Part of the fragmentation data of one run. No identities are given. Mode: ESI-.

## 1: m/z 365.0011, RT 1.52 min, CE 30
210.9922 85
153.0181 92
120.9961 100
119.0500 59
109.0288 74

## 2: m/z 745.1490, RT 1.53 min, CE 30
391.0439 100
375.0704 84
353.0890 19

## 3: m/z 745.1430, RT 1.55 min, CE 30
391.0437 100
375.5688 9
375.0697 75

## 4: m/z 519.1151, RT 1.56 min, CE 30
289.0732 100

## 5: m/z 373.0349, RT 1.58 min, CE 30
193.0516 91
149.0623 100

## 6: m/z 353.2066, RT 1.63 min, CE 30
191.1521 3
191.0561 100
179.0351 37
173.0453 3
171.0317 1
161.0233 5
155.0334 2
135.1250 2
135.1103 2
135.0447 92
134.0370 11
133.0285 2
127.0396 4
111.0451 4
107.0494 2

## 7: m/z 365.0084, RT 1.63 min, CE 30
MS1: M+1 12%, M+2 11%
210.9907 62
153.0188 100
150.9706 14
120.9960 50
119.0497 56
109.0293 64
108.0214 29

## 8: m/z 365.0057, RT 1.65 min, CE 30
210.9925 76
163.0394 61
153.0181 83
120.9963 75
119.0492 100
109.0287 81
108.0215 31

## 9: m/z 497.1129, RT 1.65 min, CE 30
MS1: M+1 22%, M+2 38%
341.0865 22
317.1331 5
289.0731 100
245.0822 24
239.0526 17
137.0246 21

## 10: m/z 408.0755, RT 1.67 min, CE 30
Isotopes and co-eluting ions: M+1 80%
161.0224 39
125.0236 100

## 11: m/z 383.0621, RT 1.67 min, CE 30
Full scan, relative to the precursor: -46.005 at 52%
233.0432 100
219.0271 68
153.0202 99
149.0587 90

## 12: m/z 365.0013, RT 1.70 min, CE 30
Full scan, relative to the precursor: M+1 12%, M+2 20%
163.0428 30
153.0186 51
120.9957 97
119.0498 100

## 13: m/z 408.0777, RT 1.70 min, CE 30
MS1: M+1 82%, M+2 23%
388.1208 14
161.0233 28
125.0238 100

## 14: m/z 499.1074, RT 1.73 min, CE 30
341.0894 100
289.0685 51
239.0566 75
137.0253 76

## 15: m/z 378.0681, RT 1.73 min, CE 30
153.0187 100

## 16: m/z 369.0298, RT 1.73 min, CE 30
207.0492 69
173.0443 100
137.0250 64

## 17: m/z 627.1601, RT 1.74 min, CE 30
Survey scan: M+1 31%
311.0773 17
173.0456 100
137.0237 8

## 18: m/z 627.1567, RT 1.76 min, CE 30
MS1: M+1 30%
311.0768 22
173.0450 100
137.0231 16

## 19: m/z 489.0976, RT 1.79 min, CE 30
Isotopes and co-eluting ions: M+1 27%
289.0724 100
245.0795 18
179.0352 17

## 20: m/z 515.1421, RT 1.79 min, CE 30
191.0550 100

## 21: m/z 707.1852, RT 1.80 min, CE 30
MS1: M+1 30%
707.1904 100
191.0547 95

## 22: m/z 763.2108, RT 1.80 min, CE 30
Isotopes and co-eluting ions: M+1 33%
311.0775 99
173.0454 100

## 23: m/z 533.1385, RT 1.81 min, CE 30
289.0743 63
191.0554 100
173.0457 45

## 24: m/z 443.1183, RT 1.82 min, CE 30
137.0235 100

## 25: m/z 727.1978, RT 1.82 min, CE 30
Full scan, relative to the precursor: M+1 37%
727.1979 72
709.1888 100
387.0954 63
175.0243 92
145.0483 75

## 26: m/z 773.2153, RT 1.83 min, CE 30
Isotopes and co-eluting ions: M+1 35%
311.0834 26
311.0730 18
173.0450 100

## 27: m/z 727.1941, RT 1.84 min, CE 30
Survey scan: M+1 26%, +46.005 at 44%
709.1868 77
199.0253 100

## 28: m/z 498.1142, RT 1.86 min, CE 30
452.1291 59
440.1850 15
341.0877 25
290.0763 100
289.0715 60
246.0863 51

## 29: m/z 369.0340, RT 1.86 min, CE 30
173.0439 100
137.0254 48

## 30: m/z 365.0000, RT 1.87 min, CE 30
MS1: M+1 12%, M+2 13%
120.9967 100
119.0502 52

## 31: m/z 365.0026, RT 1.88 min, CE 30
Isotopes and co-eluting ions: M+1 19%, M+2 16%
120.9961 100
119.0491 33

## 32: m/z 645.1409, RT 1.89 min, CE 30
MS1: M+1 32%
333.0612 28
311.0755 21
173.0451 100
137.0243 28

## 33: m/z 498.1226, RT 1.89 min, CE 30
290.0755 100
289.0739 67
179.0312 40

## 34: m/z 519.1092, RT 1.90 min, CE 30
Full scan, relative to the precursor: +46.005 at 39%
289.0727 100

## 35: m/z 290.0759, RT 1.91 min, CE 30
124.0482 100

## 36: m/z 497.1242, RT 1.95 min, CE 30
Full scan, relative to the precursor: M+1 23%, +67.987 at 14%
451.1279 16
341.0886 17
289.0721 100
245.0815 28
205.0472 7
203.0695 7
179.0345 12
151.0382 4
137.0237 17
109.0287 6

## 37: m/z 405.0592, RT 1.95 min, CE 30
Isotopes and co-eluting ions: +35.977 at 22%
175.0249 100
115.0034 54

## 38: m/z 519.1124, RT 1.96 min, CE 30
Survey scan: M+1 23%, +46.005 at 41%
245.0848 100

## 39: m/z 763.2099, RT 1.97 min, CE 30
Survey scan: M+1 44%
322.8634 7
311.0784 96
197.9184 9
173.0455 100

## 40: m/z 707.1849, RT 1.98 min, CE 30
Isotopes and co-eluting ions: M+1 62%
707.1863 99
191.0562 100

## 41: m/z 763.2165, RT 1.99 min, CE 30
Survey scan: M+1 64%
311.0760 74
173.0457 100
137.0241 18

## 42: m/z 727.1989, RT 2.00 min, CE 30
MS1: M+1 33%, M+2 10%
441.1769 27
199.0247 83
175.0249 100

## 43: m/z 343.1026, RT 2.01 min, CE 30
165.0160 100

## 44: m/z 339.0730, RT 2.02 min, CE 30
177.0194 100

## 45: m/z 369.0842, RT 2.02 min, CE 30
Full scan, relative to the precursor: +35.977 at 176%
207.0513 100

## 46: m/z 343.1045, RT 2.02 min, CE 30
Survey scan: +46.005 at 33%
165.0197 100

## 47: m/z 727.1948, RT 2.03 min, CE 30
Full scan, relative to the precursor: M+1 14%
387.0945 70
303.0721 54
199.0244 72
175.0246 100

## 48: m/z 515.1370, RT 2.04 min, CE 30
191.0562 100
179.0330 32

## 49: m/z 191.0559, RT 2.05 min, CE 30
174.0367 100

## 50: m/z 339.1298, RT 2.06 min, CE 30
177.0186 100
138.8415 3
133.0294 15

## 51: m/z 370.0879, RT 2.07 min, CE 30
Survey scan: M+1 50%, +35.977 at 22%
208.0539 74
207.0532 100

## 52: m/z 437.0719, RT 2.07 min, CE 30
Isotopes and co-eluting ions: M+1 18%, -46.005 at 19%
391.0663 100
201.0170 31
179.0352 26
135.0456 14

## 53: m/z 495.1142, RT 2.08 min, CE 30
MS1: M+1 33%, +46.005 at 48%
165.0206 100

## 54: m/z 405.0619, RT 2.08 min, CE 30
207.0519 14
175.0253 100
115.0028 25

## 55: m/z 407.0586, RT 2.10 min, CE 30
177.0192 100

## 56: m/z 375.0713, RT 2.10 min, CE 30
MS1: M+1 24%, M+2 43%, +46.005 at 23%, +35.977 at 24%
177.0190 100

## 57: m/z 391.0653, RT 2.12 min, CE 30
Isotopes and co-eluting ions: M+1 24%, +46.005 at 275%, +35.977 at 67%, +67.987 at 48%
322.0826 100

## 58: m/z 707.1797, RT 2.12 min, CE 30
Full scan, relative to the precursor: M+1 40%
707.1875 100
533.1318 30
353.0890 54
191.7877 23
191.0552 73

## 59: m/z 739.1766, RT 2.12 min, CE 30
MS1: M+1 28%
207.2453 11
207.0517 100

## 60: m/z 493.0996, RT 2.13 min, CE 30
299.0211 100

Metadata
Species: Ipomoea batatas
Mass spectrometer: Shimadzu LCMS-9030
Run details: method: reversed-phase C18, negative mode, Shimadzu LCMS-9030 qTOF; material: leaves; extract: 80% methanol; strain: Bellevue; sample source: leaves Biological Replication; chromatography: Reversed phase; Shim pack Velox C18 (100 x 2.1 mm, 2.7 um)
Title: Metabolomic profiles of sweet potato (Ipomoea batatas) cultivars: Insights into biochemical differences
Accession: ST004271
